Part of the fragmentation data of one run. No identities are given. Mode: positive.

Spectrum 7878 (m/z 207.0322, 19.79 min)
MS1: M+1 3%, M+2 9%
strong (>30%): 207.031
medium (5-30%): 91.057 133.013 140.153 164.162 169.035 176.985 192.980

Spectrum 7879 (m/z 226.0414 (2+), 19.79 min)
strong (>30%): 228.040
medium (5-30%): 230.020
weak (<5%): 80.232 81.024 88.998 91.054 103.367 197.054 202.164 210.029 223.538 226.041 229.017

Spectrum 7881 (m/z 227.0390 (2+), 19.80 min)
strong (>30%): 229.037
medium (5-30%): 227.039 231.016
weak (<5%): 53.797 59.230 59.867 77.495 77.539 93.213 99.214

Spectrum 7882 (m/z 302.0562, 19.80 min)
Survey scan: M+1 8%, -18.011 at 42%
strong (>30%): 63.896 89.113 123.845 168.074 226.945

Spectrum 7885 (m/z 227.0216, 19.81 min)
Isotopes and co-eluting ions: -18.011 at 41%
strong (>30%): 66.940 83.118 121.099

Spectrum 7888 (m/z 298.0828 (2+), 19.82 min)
strong (>30%): 300.062
medium (5-30%): 282.051 284.030
weak (<5%): 73.047 91.057 226.043 266.019 267.999 283.030

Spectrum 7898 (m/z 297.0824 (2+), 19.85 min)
strong (>30%): 299.061
medium (5-30%): 281.050 283.030
weak (<5%): 73.047 91.057 225.042 265.019 266.998

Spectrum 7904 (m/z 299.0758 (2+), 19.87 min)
strong (>30%): 301.059
medium (5-30%): 283.047 285.027
weak (<5%): 73.047 91.058 174.559 215.432 227.040 244.054 267.018 268.995

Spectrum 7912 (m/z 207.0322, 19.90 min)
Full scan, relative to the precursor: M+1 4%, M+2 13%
strong (>30%): 207.031
medium (5-30%): 81.069 89.059 91.057 191.001 192.980

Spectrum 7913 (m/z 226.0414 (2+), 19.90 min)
strong (>30%): 228.040
medium (5-30%): 230.020
weak (<5%): 91.054 104.528 118.125 144.370 151.893 175.429 181.776 210.031 212.008 226.042 229.021

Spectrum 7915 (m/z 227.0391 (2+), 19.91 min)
strong (>30%): 229.037
medium (5-30%): 231.017
weak (<5%): 53.772 55.653 57.367 60.568 66.440 68.178 105.198 125.381 138.690 140.109

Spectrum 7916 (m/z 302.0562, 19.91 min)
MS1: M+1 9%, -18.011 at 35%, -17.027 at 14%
strong (>30%): 55.380 57.932 60.365 73.765 88.983 92.325 111.571 243.494

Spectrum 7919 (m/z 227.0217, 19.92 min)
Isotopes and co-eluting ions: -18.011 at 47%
strong (>30%): 53.646 54.489 60.238 66.541 76.827 87.949 97.412 158.635 180.380

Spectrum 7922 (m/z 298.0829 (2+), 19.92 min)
strong (>30%): 300.061
medium (5-30%): 282.051 284.030
weak (<5%): 73.047 91.057 226.042 266.020 267.999 283.030

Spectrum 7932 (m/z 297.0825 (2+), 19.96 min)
strong (>30%): 299.061
medium (5-30%): 281.050 283.030
weak (<5%): 73.047 91.057 225.043 265.018 266.998

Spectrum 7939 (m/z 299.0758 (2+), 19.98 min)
strong (>30%): 301.059
medium (5-30%): 283.048 285.027
weak (<5%): 63.380 73.047 75.044 88.901 89.142 108.668 112.141 113.269 174.568 175.683 227.039 267.016 268.996 279.921

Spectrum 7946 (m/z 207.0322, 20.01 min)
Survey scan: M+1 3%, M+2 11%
strong (>30%): 207.031
medium (5-30%): 91.057 133.014 181.986 191.001 192.980

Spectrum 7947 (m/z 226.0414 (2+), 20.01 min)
strong (>30%): 228.040
medium (5-30%): 230.018
weak (<5%): 81.531 91.054 189.771 215.405 217.790 226.043 229.019

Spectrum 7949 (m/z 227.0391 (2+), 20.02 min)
strong (>30%): 229.036
medium (5-30%): 231.015
weak (<5%): 57.070 64.313 66.010 66.955 68.146 76.532 77.523 98.425 98.998 199.987

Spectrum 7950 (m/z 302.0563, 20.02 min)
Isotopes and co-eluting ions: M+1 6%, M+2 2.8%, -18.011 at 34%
strong (>30%): 53.699 55.079 56.173 62.362 66.858 67.284 71.784 76.136 88.437 97.160 101.005 130.760 164.898 215.486 218.337

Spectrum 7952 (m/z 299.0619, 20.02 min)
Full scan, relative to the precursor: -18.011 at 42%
strong (>30%): 283.049 285.028
medium (5-30%): 73.047 144.048 227.040 264.103 267.015 268.996 299.062

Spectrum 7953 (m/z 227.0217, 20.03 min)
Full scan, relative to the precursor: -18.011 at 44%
strong (>30%): 91.997 95.085 175.161

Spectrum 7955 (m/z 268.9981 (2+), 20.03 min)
strong (>30%): 104.992
medium (5-30%): 54.192 57.070 58.567 77.148 94.079 95.241 97.476 97.861 118.418 134.703 186.441

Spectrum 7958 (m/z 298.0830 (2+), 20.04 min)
strong (>30%): 300.062
medium (5-30%): 282.051 284.030
weak (<5%): 73.047 91.057 226.042 266.020 267.999 283.030

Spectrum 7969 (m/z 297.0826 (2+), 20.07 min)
strong (>30%): 299.061
medium (5-30%): 281.050 283.030
weak (<5%): 73.047 91.057 225.043 265.019 266.998

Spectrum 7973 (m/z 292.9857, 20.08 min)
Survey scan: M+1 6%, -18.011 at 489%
strong (>30%): 87.061 89.105 97.054 149.023 257.899 270.910 272.767

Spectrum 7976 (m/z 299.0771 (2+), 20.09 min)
strong (>30%): 301.059
medium (5-30%): 283.048 285.027
weak (<5%): 73.047 91.057 227.039 234.960 267.016 268.996

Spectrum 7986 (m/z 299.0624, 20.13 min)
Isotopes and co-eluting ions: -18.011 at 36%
strong (>30%): 283.048 285.027
medium (5-30%): 73.047 91.057 267.017 268.995

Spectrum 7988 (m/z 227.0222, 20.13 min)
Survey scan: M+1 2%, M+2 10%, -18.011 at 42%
strong (>30%): 66.447 67.557 110.839 190.953

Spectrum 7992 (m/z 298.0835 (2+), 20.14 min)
strong (>30%): 300.062
medium (5-30%): 282.051 284.030
weak (<5%): 73.047 91.057 226.043 266.020 267.998 283.031

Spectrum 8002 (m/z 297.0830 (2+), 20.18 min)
strong (>30%): 299.061
medium (5-30%): 281.050 283.030
weak (<5%): 73.047 91.057 225.042 265.019 266.998

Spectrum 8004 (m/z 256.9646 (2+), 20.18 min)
strong (>30%): 98.975 116.986 274.975
medium (5-30%): 134.996 172.943 190.954 214.953 232.964 250.975 256.964
weak (<5%): 53.812 56.965 57.070 59.761 59.765 64.639 71.952 72.125 93.111 157.729 164.981 188.041 208.965 216.969 234.923

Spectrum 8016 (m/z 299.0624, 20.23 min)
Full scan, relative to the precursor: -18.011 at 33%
strong (>30%): 283.048 285.027
medium (5-30%): 56.024 59.088 73.047 91.057 95.116 140.892 267.017 268.996

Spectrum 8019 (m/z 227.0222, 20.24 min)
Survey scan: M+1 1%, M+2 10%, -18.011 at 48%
strong (>30%): 85.018 102.910 194.135 224.138

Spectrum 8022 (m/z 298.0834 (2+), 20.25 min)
strong (>30%): 300.062
medium (5-30%): 282.051 284.030
weak (<5%): 73.047 91.057 226.043 266.021 267.999 283.029

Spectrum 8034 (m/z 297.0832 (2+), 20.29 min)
strong (>30%): 299.061
medium (5-30%): 281.050 283.030
weak (<5%): 73.047 91.057 225.042 265.019 266.998

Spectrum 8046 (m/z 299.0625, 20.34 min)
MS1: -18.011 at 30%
strong (>30%): 283.048 285.027
medium (5-30%): 73.047 91.057 227.040 267.017 268.996 299.061
weak (<5%): 69.017 93.054 96.025

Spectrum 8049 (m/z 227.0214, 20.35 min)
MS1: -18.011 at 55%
strong (>30%): 51.759 65.176 76.420 111.473 176.818 214.853 217.659

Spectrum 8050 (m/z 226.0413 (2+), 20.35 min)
strong (>30%): 228.040
medium (5-30%): 230.020
weak (<5%): 50.115 53.819 57.242 57.785 59.428 62.341 67.214 68.179 74.296 81.017 91.054 119.515 144.239 144.451 146.295 174.137 174.542 210.031 226.041 229.020

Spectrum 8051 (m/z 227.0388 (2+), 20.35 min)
strong (>30%): 229.037
medium (5-30%): 56.014 61.763 80.165 82.239 88.769 91.992 94.809 116.928 231.016
weak (<5%): 51.843 59.968

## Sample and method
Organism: Homo sapiens
Instrument: Thermo Q Exactive Orbitrap
Sample: time: 24 hours; material: lung cancer cells; strain: A549; genotype: wild type; treatment: 13C3 serine tracer; method: reversed phase C18, positive mode
Dataset: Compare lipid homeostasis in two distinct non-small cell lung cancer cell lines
